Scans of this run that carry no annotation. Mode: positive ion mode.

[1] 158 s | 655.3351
>20%: [226.1555 283.1750 655.3408]
<20%: [120.0820 129.1101 138.0609 155.0838 156.0848 201.0951 213.1279 258.1019 263.0993 265.1651 277.1163 280.1061 284.1832 297.1207 304.0796 305.1851 315.1214 341.0810 341.2088 361.0439 434.1753 440.0978 457.2518 486.2248 487.2259]

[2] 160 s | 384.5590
>20%: [136.0650]
<20%: [110.0768 137.0594 139.0505 152.0723 156.0757 162.0604 196.0673 211.1126 215.0671 225.0368 226.1243 227.1466 240.1352 240.1790 249.1254 250.9639 253.1024 275.0150 306.0745 318.1144 318.1528 318.9633 322.0658 323.0995 336.9710 354.9974 379.0390]

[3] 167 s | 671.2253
>20%: [162.0578 208.0599 214.0870]
<20%: [102.0590 144.0823 170.0653 188.0724 209.0635 213.1236 230.0410 233.1680 256.0652 256.0943 258.1149 260.0917 286.1805 287.1030 305.1530 311.1115 312.1890 330.1132 354.2002 359.1155 463.1545 464.1492 471.0723 473.1573 580.2020]

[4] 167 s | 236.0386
>20%: [162.0566]
<20%: [107.0516 119.0508 122.0650 134.0621 136.0752 144.0453 146.0623 147.0422 148.0430 163.0593 164.0718 174.0242 174.9875 179.1200 200.0025 202.0193 208.0640 210.0425 211.0411 218.0091 220.0288 221.0288 223.0253 226.0418 228.0192 228.0520 233.9846]

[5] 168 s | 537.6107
>20%: [208.0606 453.0595 471.0701]
<20%: [162.0568 163.0585 190.0484 209.0638 210.0646 264.0179 282.0291 300.0385 331.0644 331.1953 454.0597 455.0663 472.0711 473.0790 489.0853]

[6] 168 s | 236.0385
>20%: [162.0573]
<20%: [107.0716 108.0471 110.0741 116.0524 120.0597 121.0631 127.0209 130.0906 134.0610 136.0737 144.0470 146.0641 163.0588 164.0714 172.0042 184.0094 192.0367 200.0000 202.0199 203.0793 208.0223 208.0617 210.0609 218.0171 220.0287 228.0069 228.0547]

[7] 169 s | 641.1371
>20%: [208.0612 230.0420 471.0685]
<20%: [162.0560 190.0492 209.0638 231.0453 248.0518 331.0623 437.0912 453.0582 454.0639 472.0709]

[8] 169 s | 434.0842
>20%: [162.0567 208.0609 230.0422 282.0277]
<20%: [163.0605 190.0505 191.0546 209.0644 231.0438 246.0069 248.0532 256.0509 264.0174 283.0302 300.0378]

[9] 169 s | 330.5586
>20%: [162.0566 282.0272]
<20%: [134.0621 144.0467 148.0417 163.0607 164.0638 190.0513 202.0173 208.0604 209.0647 210.0456 220.0271 228.0552 229.0572 238.0384 246.0069 254.0325 256.0485 257.0496 264.0174 265.0126 283.0298 284.0298 286.0185 300.0389 301.0404]

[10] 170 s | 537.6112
>20%: [162.0564 190.0509 208.0607 453.0591 471.0703]
<20%: [163.0620 191.0535 209.0654 210.0663 236.0417 246.0041 264.0219 282.0282 283.0314 300.0407 331.1977 440.2547 454.0621 455.0630 472.0759 473.0746 494.0863]

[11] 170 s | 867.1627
>20%: [453.0576 454.0623 471.0682]
<20%: [162.0562 190.0506 208.0607 209.0662 282.0263 455.0634 457.0504 472.0726 473.0691 660.1097 661.1240 698.0605]

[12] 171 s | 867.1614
>20%: [453.0579 454.0608 471.0683]
<20%: [162.0552 190.0509 208.0605 209.0678 282.0264 455.0623 456.0644 472.0730 473.0729 660.1158 661.1141 698.0596]

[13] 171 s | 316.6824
>20%: [112.0905 116.0737 162.0583 180.0991 211.1546 215.1360 239.1505]
<20%: [110.0751 143.1190 150.0656 150.0930 154.0903 166.0511 167.0565 169.1363 173.1307 175.0945 185.1036 193.0996 197.1277 198.1099 205.0746 216.1254 225.1327 240.1590 256.1787 274.1860 282.0285]

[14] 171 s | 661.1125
>20%: [162.0585 282.0274 453.0592 454.0584 471.0715]
<20%: [130.0897 163.0599 190.0510 201.1230 208.0615 209.0475 213.1217 225.1180 246.0087 252.0213 264.0153 283.0293 300.0388 301.0447 301.1816 312.1844 357.1790 455.0561 456.0576 457.2343 472.0738 473.0611 499.1169]

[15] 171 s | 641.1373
>20%: [208.0612 230.0420 453.0578]
<20%: [162.0570 163.0592 164.0642 190.0501 191.0524 209.0623 228.1366 231.0417 267.1129 282.0252 331.0578 433.1948 435.2393 437.0829 454.0628 455.0592 471.0685 472.0703 473.0764 494.0892]

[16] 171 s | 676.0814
>20%: [162.0577 190.0474 208.0611 397.0416 399.0603 469.0305]
<20%: [128.0741 173.1290 202.1265 207.0722 216.0985 217.1025 227.1359 257.1112 262.0605 334.1606 339.1168 378.0297 379.0358 396.0355 405.1320 423.0273 442.0446 468.0292 469.1770 470.0342 470.1071 657.3176]

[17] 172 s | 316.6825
>20%: [84.0879 110.0760 116.0725 180.1029 211.1537 216.1178 239.1478]
<20%: [86.1028 96.0500 136.0795 140.0747 143.0577 150.0919 159.1148 162.0561 173.1271 195.1122 198.1101 215.1473 217.1254 222.0900 223.1547 227.0798 234.0328 256.1753 299.1040 301.1166 301.1538]

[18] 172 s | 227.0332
>20%: [162.0572]
<20%: [106.0703 110.0662 116.0528 120.0881 134.0642 135.0651 144.0458 146.0631 146.9628 148.0463 163.0592 166.0094 172.0093 174.0166 174.9885 179.1153 181.0957 187.0930 192.0353 199.9988 201.0061 202.0233 208.0262 210.0415 211.0260 211.0441 220.0287]

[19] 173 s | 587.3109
>20%: [105.0682 208.0627 216.0967 234.1221 260.1009 585.3093]
<20%: [116.0737 162.0518 190.0510 209.0642 230.0441 231.1428 248.1492 252.1356 261.1142 300.1378 302.1421 310.1748 329.1768 358.1756 378.1552 381.1203 407.2300 440.1880 531.2833 549.2837 567.3091 570.2816]

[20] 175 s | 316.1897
>20%: [259.1178 277.1289 302.1236]
<20%: [100.0795 112.0925 116.0741 120.0470 132.0484 138.0641 140.0859 150.0569 150.0958 159.1145 162.0571 173.1275 175.1192 180.1061 185.1026 187.1457 198.1078 230.0963 231.0764 233.0933 233.1391 239.1479 249.1293 257.1000 284.1134]

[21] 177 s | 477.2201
>20%: [145.0296 171.1551 177.0547]
<20%: [100.0788 109.0697 138.0588 155.1206 162.0571 169.1008 173.1313 174.0957 178.0618 184.1110 192.1073 208.0588 218.1160 223.1236 227.1097 251.1127 267.1665 269.1340 281.1097 294.2173 320.1968 327.1062 335.0864 372.1924 461.2354]

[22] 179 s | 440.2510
>20%: [147.0458 246.1119 352.1524 369.1806 423.2215 440.2557]
<20%: [100.0847 107.0534 110.0778 112.1175 128.0674 130.0493 136.0787 162.0560 177.0557 178.0946 185.0992 191.0883 194.0934 204.1116 218.0841 223.1445 245.1312 253.0877 254.0896 303.1357 306.1956 371.1850]

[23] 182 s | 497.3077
>20%: [98.1012 112.1143 116.0734 129.1414 147.0466 204.1025 206.1172 303.1674 351.2723 360.2303 377.2533 378.2548 497.3106]
<20%: [107.0499 110.0763 129.1042 155.1216 162.0575 202.0837 203.1187 213.0889 276.1803 277.1909 304.1711 348.2285 349.2615 362.2410 480.2924]

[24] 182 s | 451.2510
>20%: [129.1073 130.0899 147.1180 157.1355 185.1302 195.0678 240.0990 258.1431 276.1545 311.1354 437.2034]
<20%: [84.0843 86.1036 129.0664 136.0805 156.0796 193.0686 193.1284 215.1354 225.1047 234.1290 241.0912 243.1363 258.1098 312.1266 329.1444 389.2493 442.2279]

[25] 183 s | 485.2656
>20%: [185.1301 215.1392]
<20%: [86.1003 107.0512 130.0728 157.1001 157.1351 167.0869 169.1348 181.0997 185.0980 186.0885 195.0798 197.1306 206.1215 209.1350 210.0916 211.1145 216.1399 227.1440 230.1373 231.0817 239.1141 244.0958 284.1596 307.1773 327.1378 378.1306]

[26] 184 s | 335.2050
>20%: [120.0854 165.1433 188.1046 289.1996]
<20%: [81.0531 84.0861 123.0793 130.0714 146.0643 149.0765 161.1010 162.0553 169.0811 173.0946 177.0600 177.1017 218.1105 227.0954 261.1789 262.1890 269.0946 270.0409 270.1439 274.1955 290.1840 292.2343 293.2391 294.9116]

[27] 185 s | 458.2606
>20%: [147.0456 155.1214 176.1085 204.1023 206.1170 277.1890 294.2197 440.2511]
<20%: [107.0536 116.0725 136.0797 146.0600 148.0535 149.0615 172.1485 203.1182 207.1214 213.1230 220.1332 223.1414 274.1878 275.1787 278.1955 295.2149 303.1690 319.2035 320.1940 441.2517]

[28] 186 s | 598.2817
>20%: [156.0779 177.0546 267.1701]
<20%: [84.0507 93.0476 110.0768 116.0763 129.0677 157.0850 159.0612 173.0888 178.0528 179.0633 207.1136 213.1228 214.0869 223.1456 225.0818 235.0976 237.1247 239.1154 240.1433 249.0726 250.1413 271.0455 279.1712 306.1935 327.1066]

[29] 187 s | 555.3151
>20%: [100.0809 143.1212 155.1226 171.1495 206.1201 213.1228 421.2100 537.3069 538.3118 555.3174]
<20%: [86.0998 99.0957 183.1453 185.0738 191.0733 197.1301 198.0917 199.0902 208.1096 211.1437 223.1445 229.0861 254.1179 277.1931 294.2145 337.0995 375.1819 438.2339]

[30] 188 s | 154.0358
>20%: [128.0513 146.0638]
<20%: [84.0895 115.0411 117.0689 130.0685 133.0456 143.0322 147.0666]

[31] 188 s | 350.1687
>20%: [123.0592 162.0567 237.0843]
<20%: [81.0443 95.0631 110.0762 116.0559 116.0769 120.0151 120.0862 121.0447 124.0613 136.0775 138.0521 140.0353 143.0848 144.0460 145.0305 146.0614 220.0353 236.1008 238.0873 251.9899 267.9993 284.0130 284.0405 302.0313 304.0205]

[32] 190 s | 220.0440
>20%: [128.0524 146.0623]
<20%: [103.0439 106.0299 118.0468 118.0659 128.0039 130.0666 132.0245 132.0487 132.0805 135.0996 147.0658 152.9864 159.1225 162.0565 172.0732 173.1326 174.0290 174.0543 184.0050 184.9825 187.0339 194.0519 202.0169 204.0302 212.0552 218.0987]

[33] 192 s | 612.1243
>20%: [266.0326 421.0687 439.0782]
<20%: [146.0633 147.0716 174.0586 178.1287 192.0671 193.0663 220.0298 230.0128 238.0362 240.0535 248.0215 249.0244 267.0361 268.0391 284.0428 285.0451 289.0438 420.1405 422.0712 423.0674 440.0818 441.0833 459.0152]

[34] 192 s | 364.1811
>20%: [154.0493 251.0992]
<20%: [98.0983 110.0733 125.0727 136.0395 136.0778 137.0637 141.1014 142.0964 142.1259 147.0902 147.1101 155.0529 162.0543 189.0540 201.0546 206.0837 206.1015 207.0659 223.1084 237.1605 238.0400 250.1165 252.1049 266.0270 304.0731 364.1767]

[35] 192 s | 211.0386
>20%: [128.0520 146.0616]
<20%: [84.9650 104.0542 118.0674 119.0500 120.0854 129.0482 132.0436 133.1015 147.0650 148.0739 163.0437 170.0592 170.9631 174.9826 176.0432 176.9823 179.0195 184.0074 186.0191 188.0271 192.0300 194.0475 194.9968 200.0561 202.0192 204.0392]

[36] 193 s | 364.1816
>20%: [146.0598 207.0663 251.0984]
<20%: [80.0577 96.0873 100.0837 103.0596 107.0524 110.0772 128.1089 130.0897 131.0945 136.0729 144.0800 154.0477 155.0873 175.0745 175.1189 176.0710 187.0392 189.0530 191.1174 220.1430 240.0593 242.0957 249.0894 252.1031 364.1772]

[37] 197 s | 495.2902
>20%: [155.1211 229.2015 251.0694 265.0856 466.2660 493.2799 495.2923]
<20%: [84.0863 100.0798 110.0744 112.1196 113.0748 116.0733 120.0610 120.0827 129.1440 136.0662 197.1263 208.0702 225.0900 253.0893 266.0871 279.1358 284.1311 322.1421 350.1678 476.2490 478.2649]

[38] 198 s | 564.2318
>20%: [177.0548 267.1694]
<20%: [110.0755 115.0924 120.0871 136.0745 137.0648 145.0342 148.0475 153.0610 173.0932 178.0588 194.0818 209.0563 214.1297 216.1051 217.0823 222.1124 244.1272 250.1431 267.0922 268.1669 305.1136 311.2044 363.1655 365.1263 367.1222 444.2188]

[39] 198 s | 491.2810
>20%: [137.0627 222.1133 223.1167 235.1459 236.1287 237.1308 265.0872 488.2715]
<20%: [123.0462 136.0695 138.0646 147.1141 155.1177 165.0568 221.1307 229.2017 250.1426 251.0695 279.1359 292.1972 293.1878 306.2184 307.2004 310.2156 324.2278 464.2537 471.2490 489.2773]

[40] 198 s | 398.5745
>20%: [136.0644]
<20%: [86.1009 110.0759 120.0848 129.1077 137.0677 141.1031 142.0953 144.0826 144.1018 146.0661 157.1408 165.0526 167.1646 169.1040 175.1188 183.1474 185.1342 185.1586 188.0721 189.0725 195.1505 201.1256 205.0955 213.1604 257.0124 379.0332 397.0503]

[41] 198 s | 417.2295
>20%: [86.1030 156.0791 253.1417]
<20%: [110.0737 117.0757 120.0809 136.0662 143.1229 146.0636 147.1143 155.0841 163.0427 164.0735 167.0900 175.1193 184.1113 211.1479 212.1045 213.1073 216.1299 239.1145 252.1204 254.1497 255.1401 296.1132 329.1062 415.1398 415.2650]

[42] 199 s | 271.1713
>20%: [107.0533 112.1166 150.0698 155.1189 163.0770 191.0705]
<20%: [84.0853 85.0885 108.0578 113.0754 118.0640 119.0522 125.0862 129.1410 135.0490 148.0520 149.0659 151.0748 156.1239 164.0690 165.0939 166.0954 192.0741 195.0563 197.1264 206.1205 212.1727 229.2008]

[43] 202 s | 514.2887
>20%: [206.1186 277.1909 278.1304 294.2166 496.2779 514.2904]
<20%: [110.0746 136.0657 147.1209 169.1367 171.1127 187.1045 192.0676 203.0691 209.1351 211.1350 220.1315 223.1441 233.0887 261.0921 269.1783 275.1262 278.1961 348.2264 366.2323 379.2042 479.2365 497.2860]

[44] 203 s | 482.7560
>20%: [187.1460 211.1445 215.1432 425.2202]
<20%: [116.0722 120.0753 128.1056 136.0770 156.0745 166.0650 173.1288 175.0786 195.0703 201.1242 223.1075 223.1602 225.0833 229.1573 230.1211 239.1439 252.1367 253.1584 257.1559 271.1371 294.2161 321.1293 426.2236 480.2794]

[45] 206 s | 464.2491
>20%: [136.0779 464.2465]
<20%: [84.0851 120.0838 129.0667 129.1051 132.0476 141.1038 147.1078 152.0887 164.0720 173.0937 175.0895 185.0555 191.0733 197.1127 199.1794 205.0730 206.1001 221.0884 231.0687 234.1496 235.1439 242.1465 249.1263 251.1012 348.6631 364.1798]

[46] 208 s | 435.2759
>20%: [112.0788 187.1476 225.1598]
<20%: [86.1007 116.0713 120.0848 123.0573 130.0902 156.0794 180.0774 188.0758 188.1476 192.0653 204.1336 208.0764 213.1349 215.1415 217.1022 243.1051 243.1792 253.1564 254.1585 297.1377 311.2086 321.0840 329.2138 355.2426 433.1409]

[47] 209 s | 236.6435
>20%: [107.0527 137.0615]
<20%: [79.0596 91.0609 93.0636 94.0298 94.0467 95.0910 105.0724 108.0559 110.0645 110.1013 122.0396 122.0734 130.0688 135.0490 138.0622 151.0742 163.0616 164.9886 165.0151 179.0701 189.0871 206.1170 207.1250 215.0111 216.9367 219.0712]

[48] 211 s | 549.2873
>20%: [223.1441 251.1407 263.1381]
<20%: [102.0577 110.0745 116.0751 120.0834 121.0890 136.0800 146.0848 148.0815 156.0768 159.0929 185.1304 207.1117 215.1398 224.1487 229.1108 229.1575 233.0855 252.1429 257.1550 259.1725 264.1401 287.1078 371.1620 388.1938 398.1959]

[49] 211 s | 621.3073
>20%: [120.0830 251.1395 263.1370 264.1386 265.1541 279.1352 293.1496 294.1538 295.1654 313.1727 323.1581 341.1693 440.2144 477.9898 540.0035]
<20%: [116.0730 184.1057 235.1072 280.1357 281.1518 296.1657 331.1842 331.9498 393.9627 415.9690 441.2216 455.9932 555.2797]

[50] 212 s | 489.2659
>20%: [120.0852 199.1459 227.1394]
<20%: [86.1019 98.1017 110.0746 113.0779 116.0744 117.0756 123.0483 145.0644 155.1205 164.0695 171.1512 172.1544 177.0588 183.1482 200.1489 201.1230 209.0887 228.1436 256.1284 257.0847 263.1400 264.1426 279.1387 308.0921 376.1705]

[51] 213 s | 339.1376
>20%: [100.0437 116.0740 120.0817 136.0776 143.1232 208.0473 217.0855 228.1009 236.0986 245.1033 254.1111 271.0970]
<20%: [123.0488 138.0608 156.0661 161.0651 171.0779 182.0786 183.0794 190.0387 195.1112 244.0961 251.1008 256.1297 295.0944 319.0967 320.1877 329.0851]

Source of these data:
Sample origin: Mus musculus
Instrument: maXis 4G
Sample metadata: time: time point 3; treatment: glycocholic acid gavage; material: feces; extract: methanol-water (7:3)
Project: Bile acids gavage experiment
MassIVE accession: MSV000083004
